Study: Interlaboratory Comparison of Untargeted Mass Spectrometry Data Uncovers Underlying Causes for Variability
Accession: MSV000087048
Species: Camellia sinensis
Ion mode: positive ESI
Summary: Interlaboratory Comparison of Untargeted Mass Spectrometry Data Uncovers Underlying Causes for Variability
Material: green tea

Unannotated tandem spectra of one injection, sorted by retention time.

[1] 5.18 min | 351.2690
mz,intensity
121.101,11
147.118,24
149.132,10
159.118,11
161.133,32
175.148,13
231.209,12
241.194,32
259.205,100
260.209,21

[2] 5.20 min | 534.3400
mz,intensity
104.107,31
105.110,2
184.074,49
185.077,3
498.298,11
499.301,4
516.308,100
517.313,35
518.315,6

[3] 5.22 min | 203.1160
mz,intensity
76.021,46
113.965,63
121.046,77
123.951,50
124.963,100
133.062,46
139.981,50
146.068,53
147.075,52
172.083,47

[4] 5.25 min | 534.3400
mz,intensity
104.108,34
184.074,46
185.077,3
498.298,11
499.293,2
516.309,100
517.311,34
518.311,6

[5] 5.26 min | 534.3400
mz,intensity
104.107,30
184.074,39
185.074,3
498.297,10
499.304,3
516.308,100
517.311,31
518.308,5

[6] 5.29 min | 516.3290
mz,intensity
86.093,27
104.108,21
165.136,26
184.074,100
209.196,23
227.126,21
293.149,20
319.207,20
346.153,20
420.051,20

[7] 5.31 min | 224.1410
mz,intensity
58.065,5
79.054,9
93.070,29
95.084,4
97.970,4
101.949,22
119.049,5
121.064,35
165.055,100
166.062,9

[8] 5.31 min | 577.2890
mz,intensity
135.117,5
161.133,5
213.156,5
241.194,12
259.206,66
260.213,6
351.255,100
352.253,35
519.269,5
559.255,11

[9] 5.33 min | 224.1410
mz,intensity
58.065,4
60.082,4
79.056,7
93.070,36
95.083,5
101.950,27
119.049,7
121.065,27
165.054,100
166.058,10

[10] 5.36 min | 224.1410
mz,intensity
58.064,4
79.055,11
93.070,37
95.085,5
97.970,4
101.950,20
121.065,37
122.069,5
165.055,100
166.058,9

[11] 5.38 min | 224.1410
mz,intensity
79.054,10
93.071,35
97.969,4
101.951,18
121.066,36
141.936,4
141.959,4
165.055,100
166.060,6
207.033,6

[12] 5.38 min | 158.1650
mz,intensity
57.069,5
76.936,4
102.092,100
103.097,8
116.106,4
116.976,3
117.060,4
117.963,5
118.962,3
129.079,5

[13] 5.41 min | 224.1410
mz,intensity
58.065,5
79.054,9
93.070,38
101.950,18
121.067,28
165.055,100
166.059,8
207.033,22
208.031,6
209.026,8

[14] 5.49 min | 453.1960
mz,intensity
155.070,100
193.049,41
194.056,8
237.076,57
238.077,15
281.100,33
365.124,17
409.149,90
410.148,26
413.265,26

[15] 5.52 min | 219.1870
mz,intensity
92.049,4
118.923,5
119.049,12
136.931,41
163.039,9
178.123,21
203.144,100
204.145,16

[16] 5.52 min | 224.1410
mz,intensity
61.039,3
83.085,11
93.071,15
100.113,100
101.116,7
101.950,8
121.064,14
143.119,26
165.056,52
166.060,6

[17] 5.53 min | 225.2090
mz,intensity
61.039,3
83.086,12
93.070,4
100.113,100
101.116,8
101.950,2
121.065,3
143.119,36
144.120,4
165.055,9

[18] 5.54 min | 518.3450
mz,intensity
86.098,2
104.107,53
105.111,2
184.073,100
185.077,7
258.110,3
500.312,19
501.316,6

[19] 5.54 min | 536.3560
mz,intensity
104.108,26
184.074,51
185.076,4
500.314,11
501.317,3
518.324,100
519.328,30
520.330,6

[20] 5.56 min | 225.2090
mz,intensity
61.040,2
83.085,12
93.070,5
100.112,100
101.115,7
101.950,4
121.066,6
143.119,32
144.121,2
165.055,20

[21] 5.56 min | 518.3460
mz,intensity
104.108,61
184.073,100
185.077,4
201.157,3
258.107,3
335.258,4
419.335,2
422.353,3
500.314,23
501.313,5

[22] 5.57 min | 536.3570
mz,intensity
104.108,27
105.110,3
184.074,48
185.076,3
500.312,9
501.316,3
518.324,100
519.328,35
520.330,7

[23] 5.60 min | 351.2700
mz,intensity
119.086,11
133.104,16
135.118,16
147.117,23
159.116,10
161.132,27
175.149,15
241.196,28
259.206,100
260.207,24

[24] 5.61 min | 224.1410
mz,intensity
58.064,5
79.053,10
83.084,5
93.070,34
100.112,44
101.950,20
121.065,34
143.119,8
165.055,100
166.059,10

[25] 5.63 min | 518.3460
mz,intensity
104.108,66
105.110,6
184.074,100
185.076,9
258.110,3
335.257,3
500.314,26
501.315,7

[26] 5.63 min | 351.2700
mz,intensity
121.102,10
133.102,14
135.118,17
147.117,21
149.133,10
161.133,23
175.148,13
241.195,26
259.206,100
260.209,21

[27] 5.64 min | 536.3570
mz,intensity
104.108,27
184.074,37
185.077,3
500.313,10
501.315,3
518.324,100
519.328,30
520.331,5

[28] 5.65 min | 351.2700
mz,intensity
119.086,16
121.102,15
133.102,13
135.118,21
147.118,25
149.134,18
161.132,23
241.195,35
259.206,100
260.211,21

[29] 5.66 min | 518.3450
mz,intensity
104.107,61
107.087,5
184.075,100
185.073,9
207.207,6
401.320,11
419.329,20
479.158,17
500.315,20
501.315,16

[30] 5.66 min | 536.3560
mz,intensity
104.108,47
105.113,8
184.074,77
185.079,15
495.127,60
496.130,17
500.315,10
518.325,100
519.327,31
520.332,14

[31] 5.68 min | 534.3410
mz,intensity
104.108,49
184.074,72
185.075,4
437.337,4
495.127,100
496.129,29
516.305,12
517.307,5
518.323,28
519.325,10

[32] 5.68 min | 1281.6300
mz,intensity
405.320,11
427.145,6
437.338,8
489.378,10
625.160,100
626.161,38
679.416,74
680.420,23
875.972,7

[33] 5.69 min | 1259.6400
mz,intensity
163.060,60
309.079,35
321.085,35
339.092,54
419.329,58
437.345,28
489.372,52
507.384,100
508.386,35
579.402,27

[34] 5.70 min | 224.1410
mz,intensity
79.054,9
93.070,38
100.113,16
101.949,13
119.049,8
121.066,28
122.068,4
137.966,5
165.055,100
166.059,7

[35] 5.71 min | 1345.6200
mz,intensity
413.264,16
455.351,16
517.381,16
625.157,100
626.154,30
722.239,26
743.410,48
743.449,21
1067.587,22
1150.445,18

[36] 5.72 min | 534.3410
mz,intensity
104.108,44
184.073,100
185.075,6
516.306,12
517.307,4
518.324,17
519.326,5
520.339,11

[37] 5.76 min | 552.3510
mz,intensity
104.107,64
184.073,100
185.077,7
424.208,69
425.213,16
516.304,9
518.323,54
519.327,17
534.318,27
535.321,11

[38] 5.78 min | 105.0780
mz,intensity
65.039,12
77.037,78
79.054,100
81.056,5
89.037,5
103.054,53

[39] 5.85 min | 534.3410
mz,intensity
104.107,40
131.050,50
184.075,100
185.074,4
419.331,3
516.311,13
517.318,4
518.323,4
519.328,4
520.338,22

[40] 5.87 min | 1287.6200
mz,intensity
339.087,16
401.315,12
419.328,33
437.345,14
519.380,14
537.391,20
597.418,37
625.160,100
626.161,39
685.409,24

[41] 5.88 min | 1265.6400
mz,intensity
131.050,48
163.059,49
339.090,85
407.330,54
419.331,93
425.341,50
437.341,100
455.353,58
479.354,43
497.365,70

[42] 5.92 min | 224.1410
mz,intensity
79.055,6
93.069,30
100.113,6
101.949,18
119.050,6
121.065,32
122.070,4
143.120,4
165.055,100
166.060,11

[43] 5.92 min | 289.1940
mz,intensity
81.070,30
107.086,19
121.101,19
123.045,24
125.097,19
139.039,60
149.099,23
249.051,50
271.172,21
275.198,100

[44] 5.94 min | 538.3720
mz,intensity
104.108,24
105.110,2
184.074,33
185.076,2
502.329,9
503.334,3
520.340,100
521.344,29
522.344,5

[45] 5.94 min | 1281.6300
mz,intensity
339.094,14
419.333,28
437.341,52
438.349,17
455.352,24
625.158,100
626.161,18
679.397,23
679.431,41
680.431,28

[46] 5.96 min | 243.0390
mz,intensity
72.045,100
133.055,13
149.028,14
153.978,77
154.984,14
162.079,49
164.041,28
179.064,79
180.066,13
195.059,28

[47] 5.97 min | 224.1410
mz,intensity
79.055,8
93.071,30
100.112,8
101.950,11
119.048,6
121.066,27
122.071,4
137.962,4
165.055,100
166.061,9

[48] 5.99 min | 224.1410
mz,intensity
79.054,7
91.056,4
93.071,35
99.971,4
100.113,9
101.951,17
121.065,30
165.055,100
166.052,4
166.064,5

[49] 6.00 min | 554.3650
mz,intensity
131.050,67
132.050,3
184.073,100
185.074,8
397.184,3
407.330,5
520.337,6
520.355,5
536.344,6
554.367,7

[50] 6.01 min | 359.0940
mz,intensity
328.060,56
329.030,5
329.061,9
344.052,100
345.056,14

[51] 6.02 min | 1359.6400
mz,intensity
131.049,35
265.733,50
417.310,41
435.324,100
437.338,42
655.152,54
655.184,56
744.390,32
1192.553,36
1296.584,46

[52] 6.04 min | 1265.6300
mz,intensity
163.060,30
339.093,36
419.330,69
420.333,22
437.341,100
438.344,34
455.351,55
479.351,45
497.363,70
498.367,26

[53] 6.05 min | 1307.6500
mz,intensity
131.050,38
163.060,40
339.092,60
419.332,60
437.341,23
537.373,61
538.375,24
555.383,100
556.386,43
731.417,42

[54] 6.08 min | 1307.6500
mz,intensity
131.049,48
163.061,38
339.091,54
419.332,64
437.340,35
479.351,27
537.371,66
538.376,23
555.382,100
556.388,52

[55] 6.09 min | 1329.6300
mz,intensity
305.084,7
339.075,7
453.333,7
535.375,9
536.377,8
553.378,8
625.159,100
626.160,15
727.420,65
728.428,17

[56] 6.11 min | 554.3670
mz,intensity
104.108,44
131.050,13
184.075,100
185.077,8
299.113,16
435.328,7
520.341,58
521.334,11
536.334,24
537.335,10

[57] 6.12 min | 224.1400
mz,intensity
58.065,6
79.054,8
93.070,41
100.113,8
101.950,15
119.050,4
121.064,38
137.963,6
165.055,100
166.059,15

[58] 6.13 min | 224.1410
mz,intensity
58.066,4
79.055,5
91.055,4
93.070,33
100.113,9
101.950,22
119.051,5
121.065,31
165.055,100
166.059,14

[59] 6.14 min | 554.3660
mz,intensity
104.107,58
184.074,100
424.210,60
425.213,11
502.331,7
518.323,7
520.338,66
521.340,17
536.335,37
537.338,12

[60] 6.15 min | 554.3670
mz,intensity
104.107,66
184.073,100
185.075,6
424.209,66
425.211,13
518.322,7
520.339,69
521.343,20
536.336,45
537.339,14

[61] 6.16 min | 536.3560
mz,intensity
104.107,78
131.050,15
184.074,100
185.075,9
405.326,6
417.305,5
437.339,4
455.192,4
459.254,6
518.323,20

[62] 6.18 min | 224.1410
mz,intensity
58.065,6
60.081,4
79.054,9
93.070,38
100.112,8
101.950,13
119.050,5
121.065,40
165.055,100
166.058,10

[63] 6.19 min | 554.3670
mz,intensity
104.109,49
131.050,63
135.115,15
184.073,100
405.311,16
424.208,31
435.326,15
520.340,49
521.333,20
536.326,34

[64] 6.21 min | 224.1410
mz,intensity
58.067,5
79.055,13
93.070,39
100.113,8
101.951,19
121.066,32
137.964,4
141.937,4
165.055,100
166.058,9

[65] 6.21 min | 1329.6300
mz,intensity
419.323,12
435.330,11
453.335,11
553.389,15
625.160,100
626.161,24
727.388,17
727.423,69
728.422,43
729.428,12

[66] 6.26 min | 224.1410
mz,intensity
79.055,6
91.056,3
93.070,32
100.112,8
101.951,17
119.047,3
121.065,26
137.966,4
165.055,100
166.059,6

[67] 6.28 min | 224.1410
mz,intensity
79.054,6
93.070,39
100.113,4
101.950,19
119.050,3
121.065,38
122.069,4
141.937,4
165.055,100
166.058,11

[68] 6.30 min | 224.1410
mz,intensity
58.065,4
60.081,4
79.055,8
93.070,33
100.113,7
101.950,17
119.050,6
121.065,32
165.056,100
166.058,7

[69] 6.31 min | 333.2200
mz,intensity
95.089,34
109.103,36
123.114,34
136.054,96
207.099,23
235.131,100
235.172,25
251.097,56
251.125,73
252.884,47

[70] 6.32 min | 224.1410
mz,intensity
79.046,3
79.055,10
91.055,3
93.070,39
100.116,3
101.951,17
119.049,3
121.065,32
165.055,100
166.058,9

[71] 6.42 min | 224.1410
mz,intensity
58.064,3
79.055,7
93.070,34
100.111,5
101.951,14
119.049,5
121.065,30
122.064,5
165.055,100
166.059,10

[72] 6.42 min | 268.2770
mz,intensity
85.100,20
95.082,29
97.100,24
119.048,100
120.055,19
177.087,22
195.099,23
229.107,27
229.238,22
251.212,36

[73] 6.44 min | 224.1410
mz,intensity
58.065,4
79.054,9
91.056,3
93.071,34
100.112,4
101.950,17
121.065,31
122.070,3
165.055,100
166.059,11

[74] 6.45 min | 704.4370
mz,intensity
83.048,4
131.053,4
184.073,100
185.077,4
211.149,3
273.112,5
659.132,6
687.408,3
688.405,5
688.430,4

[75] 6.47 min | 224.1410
mz,intensity
60.081,5
79.055,10
91.055,5
93.070,37
100.113,6
101.950,19
119.049,6
121.066,29
165.055,100
166.059,11

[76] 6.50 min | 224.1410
mz,intensity
60.081,4
79.054,7
93.070,33
100.114,6
101.951,18
119.050,3
121.066,35
141.935,4
165.055,100
166.059,13

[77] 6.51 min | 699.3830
mz,intensity
699.357,100
699.437,2

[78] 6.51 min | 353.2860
mz,intensity
95.086,8
109.102,9
121.102,10
123.117,9
135.117,11
149.133,12
173.133,12
243.212,19
261.222,100
262.225,20

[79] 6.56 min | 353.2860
mz,intensity
95.087,11
121.102,17
123.118,10
135.116,8
145.101,10
149.131,16
163.150,9
177.162,8
261.222,100
262.230,18

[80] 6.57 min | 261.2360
mz,intensity
91.053,18
107.084,32
121.104,31
135.121,19
136.933,100
140.927,23
179.963,20
219.172,28
227.917,16
261.236,23

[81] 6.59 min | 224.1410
mz,intensity
58.065,4
79.056,8
91.054,4
93.070,31
100.114,4
101.950,16
119.051,5
121.064,36
165.055,100
166.061,11

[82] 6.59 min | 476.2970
mz,intensity
62.062,5
184.076,8
216.061,8
238.967,5
249.152,6
261.222,7
304.267,35
305.273,7
335.259,100
336.260,19

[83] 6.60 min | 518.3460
mz,intensity
104.108,60
105.110,3
184.074,100
185.077,6
258.110,3
335.258,2
500.314,25
501.315,8

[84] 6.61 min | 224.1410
mz,intensity
79.055,8
91.055,4
93.071,32
94.072,3
101.950,15
119.049,6
121.065,29
122.070,3
165.055,100
166.059,11

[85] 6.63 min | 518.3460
mz,intensity
104.107,57
105.110,3
184.074,100
185.077,6
258.110,3
335.256,3
500.313,25
501.316,7

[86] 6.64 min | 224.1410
mz,intensity
79.055,7
91.054,4
93.071,42
101.950,20
119.050,4
121.065,28
137.965,5
138.973,3
165.056,100
166.059,11

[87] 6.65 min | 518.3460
mz,intensity
104.108,61
105.111,4
184.074,100
185.076,5
335.256,7
500.314,24
501.318,9

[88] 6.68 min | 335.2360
mz,intensity
95.086,86
119.085,100
121.104,78
142.053,62
147.117,96
211.066,87
252.880,72
254.058,62
277.178,75
303.295,75

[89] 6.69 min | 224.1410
mz,intensity
79.052,9
91.055,4
93.070,34
100.112,4
101.950,17
121.065,33
122.070,3
165.055,100
166.057,10
182.961,3

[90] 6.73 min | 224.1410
mz,intensity
79.053,7
93.070,27
100.111,3
101.950,13
119.046,4
121.066,24
122.072,4
165.055,100
166.059,10
182.962,3

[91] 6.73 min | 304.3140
mz,intensity
58.066,7
91.055,58
123.118,4
131.049,7
139.038,8
212.238,100
213.240,23
286.190,4

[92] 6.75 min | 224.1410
mz,intensity
79.053,7
91.056,4
93.070,29
101.951,11
119.052,4
121.066,31
141.936,4
142.977,4
165.056,100
166.058,10

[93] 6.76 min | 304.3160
mz,intensity
91.055,68
139.039,20
151.034,4
152.076,5
175.117,4
181.046,4
210.960,4
212.237,100
213.237,18
289.210,6

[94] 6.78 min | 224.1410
mz,intensity
58.065,4
79.055,11
93.070,34
94.073,6
100.113,4
101.950,16
119.049,5
121.065,27
165.055,100
166.057,5

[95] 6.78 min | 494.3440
mz,intensity
104.107,78
184.073,100
185.081,9
203.176,3
217.187,5
311.254,4
331.088,3
476.307,15
476.330,5
477.317,8

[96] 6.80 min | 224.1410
mz,intensity
58.066,4
79.054,7
93.070,35
94.072,4
100.113,4
101.949,26
119.050,5
121.065,31
165.055,100
166.059,12

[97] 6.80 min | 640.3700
mz,intensity
188.092,13
337.273,48
338.276,11
538.290,21
556.303,100
557.307,32
586.311,15
604.312,12
604.336,11
622.334,15

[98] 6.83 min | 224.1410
mz,intensity
60.082,3
79.056,7
93.070,28
94.072,4
101.950,19
121.065,32
138.970,4
141.937,4
165.055,100
166.058,9

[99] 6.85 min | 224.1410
mz,intensity
79.053,6
93.070,32
94.072,4
99.969,3
100.113,5
101.950,13
121.065,29
142.975,3
165.055,100
166.058,13

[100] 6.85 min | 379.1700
mz,intensity
124.121,54
125.082,75
149.130,80
155.108,57
157.102,71
159.089,62
159.120,62
251.102,61
333.159,69
337.230,100
